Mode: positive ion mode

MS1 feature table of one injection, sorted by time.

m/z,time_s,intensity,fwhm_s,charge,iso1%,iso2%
452.420,1042,1.0e1,3,-,-,-
273.170,1042,4.7e1,5,-,-,-
642.596,1042,3.7e1,8,-,-,-
553.555,1042,3.1e1,27,-,-,-
102.129,1042,2.9e1,10,-,-,-
634.875,1042,2.3e1,5,-,-,-
663.457,1042,1.9e1,5,-,-,-
103.960,1042,1.8e1,8,-,-,-
658.628,1043,4.5e1,15,-,-,-
574.538,1043,3.4e1,13,-,-,-
702.705,1043,3.1e1,9,-,-,-
633.614,1043,3.0e1,25,-,-,-
518.467,1043,2.2e1,8,-,-,-
672.650,1043,3.3e1,3,-,-,-
304.976,1043,3.1e1,14,-,-,-
567.571,1043,3.1e1,5,-,-,-
217.108,1043,2.6e1,6,-,-,-
665.679,1043,2.5e1,10,-,-,-
509.495,1043,2.2e1,5,-,-,-
427.304,1043,2.0e1,8,-,-,-
543.462,1043,1.5e1,4,-,-,-
503.427,1043,1.0e1,3,-,-,-
635.629,1044,4.3e1,13,-,-,-
487.371,1044,3.0e1,6,-,-,-
625.654,1044,2.9e1,9,-,-,-
569.587,1044,2.8e1,8,-,-,-
603.553,1044,2.1e1,4,-,-,-
571.606,1044,2.1e1,5,-,-,-
468.454,1044,1.5e1,4,-,-,-
591.579,1044,3.2e1,6,-,-,-
647.630,1044,3.1e1,6,-,-,-
551.541,1044,2.9e1,15,-,-,-
498.509,1044,2.6e1,16,-,-,-
572.524,1044,2.2e1,7,-,-,-
541.556,1044,2.2e1,4,-,-,-
545.481,1044,1.7e1,11,-,-,-
742.736,1044,9.6e0,6,-,-,-
663.672,1045,3.5e1,16,-,-,-
534.502,1045,3.3e1,25,-,-,-
677.677,1045,2.3e1,6,-,-,-
668.610,1045,2.2e1,4,-,-,-
547.491,1045,2.0e1,10,-,-,-
802.795,1045,1.7e1,8,-,-,-
339.350,1045,1.6e1,8,-,-,-
690.681,1045,4.2e1,5,-,-,-
526.540,1045,3.6e1,15,-,-,-
522.501,1045,3.0e1,5,-,-,-
670.636,1045,2.4e1,12,-,-,-
331.219,1045,1.5e1,8,-,-,-
809.860,1045,1.2e1,6,-,-,-
644.923,1045,1.2e1,6,-,-,-
234.969,1045,9.1e0,4,-,-,-
688.674,1046,4.4e1,11,-,-,-
215.130,1046,3.2e1,9,-,-,-
633.625,1046,2.9e1,9,-,-,-
577.549,1046,2.9e1,6,-,-,-
667.694,1046,2.1e1,4,-,-,-
679.703,1046,2.1e1,8,-,-,-
1023.660,1046,1.7e1,5,-,-,-
365.887,1046,1.7e1,7,-,-,-
703.692,1046,1.7e1,5,-,-,-
1221.791,1046,1.3e1,5,-,-,-
383.276,1046,1.3e1,5,-,-,-
909.783,1046,1.3e1,5,-,-,-
562.533,1046,4.5e1,9,-,-,-
595.601,1046,3.9e1,20,-,-,-
609.610,1046,3.5e1,5,-,-,-
556.582,1046,2.9e1,7,-,-,-
704.708,1046,2.5e1,12,-,-,-
673.899,1046,2.0e1,5,-,-,-
538.537,1047,4.8e1,7,-,-,-
616.592,1047,4.7e1,8,-,-,-
630.593,1047,4.4e1,14,-,-,-
638.668,1047,4.4e1,6,1,55,-
658.637,1047,4.2e1,3,-,-,-
672.656,1047,3.7e1,4,-,-,-
443.333,1047,3.0e1,10,-,-,-
734.790,1047,3.0e1,2,-,-,-
498.908,1047,2.8e1,7,-,-,-
525.510,1047,1.9e1,4,-,-,-
149.931,1047,1.0e1,7,-,-,-
650.665,1047,4.9e1,4,-,-,-
635.632,1047,4.1e1,3,-,-,-
692.712,1047,3.3e1,14,-,-,-
605.907,1047,3.0e1,13,-,-,-
537.921,1047,2.9e1,7,-,-,-
544.493,1047,2.5e1,7,-,-,-
619.604,1047,2.3e1,5,-,-,-
700.687,1047,2.1e1,6,-,-,-
612.645,1047,1.7e1,4,-,-,-
462.844,1047,1.4e1,7,-,-,-
579.561,1048,4.0e1,10,-,-,-
510.501,1048,3.7e1,10,-,-,-
649.642,1048,3.1e1,3,-,-,-
546.504,1048,2.7e1,17,-,-,-
589.546,1048,2.1e1,4,-,-,-
712.683,1048,1.6e1,15,-,-,-
643.597,1048,1.6e1,13,-,-,-
644.909,1048,1.5e1,3,-,-,-
501.865,1048,1.1e1,4,-,-,-
560.520,1049,4.1e1,26,-,-,-
600.558,1049,2.8e1,8,-,-,-
455.309,1049,2.6e1,5,-,-,-
584.613,1049,2.3e1,3,-,-,-
702.867,1049,2.1e1,6,-,-,-
906.856,1049,1.2e1,5,-,-,-
586.542,1049,2.7e1,5,-,-,-
399.319,1049,2.3e1,7,-,-,-
601.538,1049,2.2e1,10,-,-,-
1221.757,1049,1.8e1,5,-,-,-
433.346,1049,1.3e1,4,-,-,-
273.168,1050,4.5e1,7,-,-,-
674.656,1050,4.2e1,6,-,-,-
621.617,1050,3.7e1,16,-,-,-
602.564,1050,3.6e1,2,-,-,-
702.693,1050,2.8e1,10,-,-,-
714.692,1050,2.5e1,7,-,-,-
537.524,1050,2.4e1,11,-,-,-
539.539,1050,2.3e1,16,-,-,-
701.676,1050,1.9e1,6,-,-,-
111.021,1050,9.1e0,5,-,-,-
609.621,1050,4.1e1,7,-,-,-
718.723,1050,2.6e1,3,-,-,-
714.680,1050,2.3e1,3,-,-,-
527.537,1050,2.3e1,7,-,-,-
466.438,1050,2.1e1,7,-,-,-
612.650,1050,2.1e1,2,-,-,-
257.137,1050,2.0e1,8,-,-,-
741.862,1050,2.0e1,3,-,-,-
173.078,1050,1.2e1,5,-,-,-
136.024,1050,1.2e1,4,-,-,-
740.696,1050,1.1e1,4,-,-,-
170.095,1050,1.1e1,5,-,-,-
401.943,1051,4.3e1,5,-,-,-
607.601,1051,3.8e1,6,-,-,-
146.984,1051,3.1e1,15,-,-,-
773.801,1051,1.7e1,4,-,-,-
509.493,1051,1.3e1,5,-,-,-
362.930,1051,4.8e1,7,-,-,-
503.429,1051,1.2e1,3,-,-,-
588.560,1052,4.1e1,7,-,-,-
692.710,1052,3.5e1,4,-,-,-
498.901,1052,2.7e1,4,-,-,-
661.662,1052,2.5e1,7,-,-,-
494.474,1052,2.1e1,9,-,-,-
643.618,1052,1.6e1,7,-,-,-
540.551,1052,4.8e1,9,-,-,-
658.637,1052,3.4e1,4,-,-,-
197.979,1052,2.4e1,5,-,-,-
496.490,1052,2.4e1,16,-,-,-
561.511,1052,2.2e1,7,-,-,-
508.942,1052,2.0e1,6,-,-,-
722.909,1052,1.7e1,6,-,-,-
717.724,1052,1.1e1,3,-,-,-
610.632,1053,4.7e1,7,-,-,-
536.524,1053,4.5e1,11,-,-,-
593.593,1053,3.1e1,6,-,-,-
525.526,1053,2.2e1,4,-,-,-
554.445,1053,1.3e1,5,-,-,-
660.646,1053,4.7e1,18,-,-,-
638.648,1053,4.3e1,5,-,-,-
666.688,1053,4.2e1,8,-,-,-
588.542,1053,4.0e1,5,-,-,-
630.610,1053,3.9e1,5,-,-,-
623.627,1053,3.9e1,4,-,-,-
182.193,1053,3.8e1,11,-,-,-
602.575,1053,3.7e1,4,-,-,-
581.576,1053,3.0e1,6,-,-,-
561.526,1053,2.3e1,4,-,-,-
572.521,1053,2.1e1,4,-,-,-
535.507,1053,1.8e1,4,-,-,-
301.163,1053,1.6e1,4,-,-,-
569.856,1053,1.5e1,6,-,-,-
644.618,1054,4.3e1,8,-,-,-
646.640,1054,4.3e1,5,-,-,-
548.521,1054,3.6e1,7,-,-,-
591.567,1054,3.0e1,10,-,-,-
673.667,1054,1.9e1,4,-,-,-
573.506,1054,1.8e1,4,-,-,-
550.540,1054,4.4e1,12,-,-,-
690.691,1054,3.4e1,7,-,-,-
635.635,1054,3.4e1,4,-,-,-
625.641,1054,2.8e1,4,-,-,-
508.484,1054,2.4e1,9,-,-,-
563.533,1054,2.1e1,9,-,-,-
518.480,1054,1.6e1,4,-,-,-
605.577,1055,2.5e1,6,-,-,-
611.636,1055,2.3e1,5,-,-,-
547.511,1055,2.2e1,9,-,-,-
664.674,1055,4.9e1,27,1,50,-
197.976,1055,2.0e1,5,-,-,-
555.580,1055,1.5e1,5,-,-,-
480.460,1055,1.5e1,4,-,-,-
977.794,1055,1.1e1,4,-,-,-
642.595,1056,2.4e1,5,-,-,-
680.730,1056,2.1e1,7,-,-,-
494.471,1056,1.8e1,4,-,-,-
841.805,1056,1.5e1,8,-,-,-
657.609,1056,1.1e1,5,-,-,-
105.956,1056,4.3e1,4,-,-,-
